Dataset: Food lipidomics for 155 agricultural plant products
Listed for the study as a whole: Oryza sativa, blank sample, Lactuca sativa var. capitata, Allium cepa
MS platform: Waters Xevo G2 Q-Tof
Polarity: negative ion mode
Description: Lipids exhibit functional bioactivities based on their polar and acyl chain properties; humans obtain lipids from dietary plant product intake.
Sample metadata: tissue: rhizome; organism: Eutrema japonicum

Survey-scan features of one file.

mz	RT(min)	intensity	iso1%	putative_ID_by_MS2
994.690	4.75	9.3e2	-
873.578	4.75	7.2e2	-
872.561	4.77	7.1e2	-
779.560	4.77	6.5e2	-
768.555	4.80	2.5e3	55
691.428	4.80	6.5e2	-
860.646	4.81	1.4e3	72
176.843	4.81	1.3e3	-
886.662	4.84	3.0e4	57	C49H92NO12-
840.657	4.84	1.5e4	58
903.651	4.84	1.4e4	52
876.634	4.84	7.7e3	65
1000.638	4.84	5.9e3	81
925.675	4.84	2.2e3	-
938.629	4.84	1.4e3	-
924.682	4.84	1.1e3	-
180.840	4.84	9.5e2	-
926.664	4.86	1.3e3	-
802.628	4.90	7.8e2	-
776.619	4.91	3.4e3	54
695.465	4.91	1.4e3	-
758.609	4.91	9.0e2	-
774.610	4.92	7.1e2	-
814.632	4.94	1.8e3	-
1578.237	4.96	2.2e3	121
788.617	4.96	2.2e4	50
888.546	4.96	1.5e3	59
856.603	4.96	1.1e3	38
871.656	4.96	7.7e2	-
870.665	4.97	1.2e3	-
886.583	4.97	1.0e3	46
815.633	4.98	7.4e2	-
697.471	4.98	6.7e2	-
974.709	4.99	6.9e2	-
997.709	4.99	6.6e2	-
900.676	5.04	7.8e3	66
874.657	5.04	1.1e3	-
917.670	5.04	4.9e3	62
854.676	5.04	3.6e3	58
808.585	5.04	3.5e3	58
918.671	5.04	2.8e3	27
953.637	5.04	9.0e2	-
968.660	5.04	6.1e2	-
890.649	5.06	4.5e3	62
1014.658	5.06	2.3e3	60
864.638	5.06	8.1e2	57
828.664	5.06	7.6e2	-
953.521	5.06	6.1e2	-
952.648	5.07	7.6e2	-
771.567	5.07	6.4e2	-
875.665	5.08	7.7e2	-
693.451	5.09	8.3e2	-
856.682	5.09	7.4e2	-
809.581	5.10	1.0e3	-
770.573	5.10	9.4e2	-
671.463	5.10	7.2e2	-
669.461	5.11	7.2e2	-
873.660	5.11	7.1e2	-
790.633	5.12	3.2e3	-
109.040	5.12	6.1e2	-
871.672	5.12	7.2e2	-
773.618	5.12	6.9e2	-
791.637	5.13	1.6e3	39
772.627	5.13	8.5e2	-
671.473	5.13	7.5e2	50
691.438	5.13	6.0e2	-
887.648	5.14	8.8e2	-
609.560	5.14	1.3e3	47
860.638	5.14	8.2e2	-
870.669	5.15	1.6e3	-
693.443	5.15	7.7e2	-
180.842	5.15	6.4e2	-
610.559	5.15	6.3e2	-
902.568	5.15	8.4e2	-
671.464	5.16	7.6e2	-
903.554	5.17	8.4e2	55
900.607	5.17	6.3e2	-
903.572	5.18	8.2e2	-
802.633	5.19	1.8e4	48
901.618	5.19	7.7e2	-
724.606	5.22	5.0e3	39
678.604	5.22	2.7e3	48
695.467	5.22	1.3e3	-
741.598	5.24	4.4e3	-
838.587	5.24	3.2e3	66
714.580	5.24	2.8e3	48
1051.500	5.24	1.0e3	-
954.533	5.24	1.0e3	-
807.599	5.24	6.3e2	-
976.558	5.25	8.4e2	77
937.535	5.26	1.8e4	73
998.725	5.26	8.8e2	-
1053.523	5.26	6.3e2	-
888.679	5.28	6.8e3	50
822.603	5.28	4.5e3	61
878.653	5.28	3.5e3	53
842.674	5.28	3.4e3	62
914.695	5.28	2.6e3	-
931.687	5.28	1.7e3	74
1028.680	5.28	6.6e2	-
905.672	5.29	4.5e3	63
879.648	5.29	2.1e3	79
1002.657	5.29	1.7e3	93
904.668	5.29	1.0e3	-
868.688	5.29	8.9e2	-
796.593	5.31	1.1e3	-
940.642	5.31	7.8e2	-
810.604	5.33	2.0e3	43
787.642	5.34	8.6e2	-
180.839	5.34	7.9e2	-
695.464	5.34	9.4e2	-
671.466	5.34	6.1e2	-
804.653	5.35	3.4e3	44
786.644	5.35	9.6e2	-
695.473	5.37	1.4e3	-
670.445	5.38	6.0e2	-
671.465	5.39	6.6e2	-
695.463	5.40	1.3e3	-
816.654	5.41	3.1e3	62
109.040	5.42	6.4e2	-
693.453	5.43	8.2e2	-
818.642	5.44	7.4e2	-
176.844	5.45	1.1e3	-
695.469	5.45	1.1e3	-
696.464	5.45	7.0e2	-
823.606	5.45	1.1e3	-
699.601	5.45	8.7e2	-
738.625	5.45	1.1e3	61
700.591	5.45	9.7e2	52
692.625	5.45	8.6e2	-
669.457	5.45	7.7e2	-
756.615	5.45	6.0e2	-
725.609	5.46	3.9e3	41
822.597	5.46	2.0e3	-
738.635	5.46	1.3e3	-
852.602	5.46	1.2e3	-
755.621	5.46	1.2e3	-
729.599	5.46	1.0e3	51
692.614	5.46	1.0e3	-
974.730	5.46	6.3e2	-
708.618	5.47	5.4e3	54
698.589	5.47	1.9e3	-
180.839	5.49	1.1e3	-
868.645	5.49	7.8e2	-
838.635	5.49	7.3e2	-
836.623	5.50	3.3e3	-
810.608	5.50	8.3e2	-
919.682	5.51	2.3e3	69
837.626	5.51	2.1e3	-
1000.735	5.51	1.1e3	-
691.446	5.51	6.8e2	30
954.676	5.51	6.0e2	-
902.699	5.52	4.3e3	59
856.692	5.52	1.6e3	48
1016.678	5.52	1.4e3	62
892.671	5.53	2.9e3	-
894.669	5.53	1.6e3	-
669.456	5.53	8.6e2	-
867.643	5.53	9.6e2	-
919.689	5.53	2.4e3	-
893.672	5.54	1.4e3	-
798.609	5.55	6.7e2	-
895.669	5.55	6.2e2	-
824.622	5.55	6.1e3	53	PE 42:3, C47H88NO8P [M-H]-
937.543	5.56	8.4e2	68
894.680	5.56	6.1e2	-
100.932	5.57	1.8e3	-
892.658	5.57	1.1e3	-
952.711	5.57	6.0e2	-
939.544	5.58	6.2e2	-
798.601	5.58	6.4e2	-
195.810	5.59	6.8e2	-
697.484	5.61	6.3e2	-
180.840	5.63	1.1e3	-
669.455	5.63	8.5e2	-
691.435	5.63	6.0e2	-
693.450	5.63	7.4e2	-
671.467	5.65	7.0e2	-
158.975	5.66	1.3e3	-
898.643	5.66	6.8e2	-
881.653	5.66	4.4e3	-
871.625	5.68	1.2e3	54
716.598	5.68	1.0e3	-
727.629	5.68	9.0e2	-
712.609	5.68	8.3e2	-
840.605	5.68	8.5e2	-
882.655	5.69	2.7e3	27
739.621	5.69	1.8e3	51
752.641	5.69	6.6e2	-
722.631	5.69	2.9e3	52
695.467	5.69	1.3e3	-
726.630	5.70	1.2e3	-
841.614	5.70	6.4e2	-
744.611	5.70	1.2e3	-
142.880	5.70	6.3e2	-
743.620	5.71	1.4e3	-
712.601	5.71	1.1e3	44
837.612	5.71	6.4e2	53
840.597	5.72	5.9e2	-
669.451	5.72	8.3e2	-
